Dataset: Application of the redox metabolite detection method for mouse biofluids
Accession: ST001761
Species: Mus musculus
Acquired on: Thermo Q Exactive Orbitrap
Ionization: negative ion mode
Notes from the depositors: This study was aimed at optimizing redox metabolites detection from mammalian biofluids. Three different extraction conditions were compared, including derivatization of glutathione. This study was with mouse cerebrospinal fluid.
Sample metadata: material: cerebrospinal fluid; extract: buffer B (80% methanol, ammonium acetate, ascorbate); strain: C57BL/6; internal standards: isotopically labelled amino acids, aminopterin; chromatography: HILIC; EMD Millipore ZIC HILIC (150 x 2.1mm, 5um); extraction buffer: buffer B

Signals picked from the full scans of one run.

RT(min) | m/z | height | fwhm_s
20.58 | 398.793 | 1.9e4 | 14
20.61 | 382.818 | 4.9e4 | 24
20.61 | 200.942 | 4.4e4 | 42
20.61 | 112.999 | 2.0e4 | 27
20.61 | 96.009 | 1.8e4 | 30
20.63 | 172.917 | 4.7e4 | 32
20.63 | 216.931 | 2.8e4 | 27
20.63 | 169.123 | 1.7e4 | 17
20.65 | 270.893 | 3.1e4 | 20
20.66 | 163.077 | 1.8e4 | 9
20.66 | 154.916 | 1.8e4 | 27
20.66 | 322.872 | 1.7e4 | 12
20.68 | 210.926 | 3.2e4 | 32
20.68 | 220.147 | 2.9e4 | 11
20.68 | 262.903 | 1.7e4 | 14
20.68 | 201.113 | 1.7e4 | 15
20.71 | 198.905 | 2.4e4 | 6
20.71 | 125.097 | 1.7e4 | 6
20.73 | 332.867 | 2.6e4 | 30
20.73 | 145.014 | 2.3e4 | 8
20.73 | 225.150 | 1.8e4 | 9
20.73 | 152.989 | 1.7e4 | 14
20.76 | 134.047 | 2.9e4 | 14
20.76 | 93.019 | 2.7e4 | 26
20.78 | 212.002 | 2.5e4 | 23
20.81 | 292.875 | 1.9e4 | 22
20.81 | 183.103 | 1.8e4 | 9
20.86 | 476.816 | 1.8e4 | 5
20.89 | 93.019 | 3.0e4 | 8
20.89 | 112.999 | 2.0e4 | 5
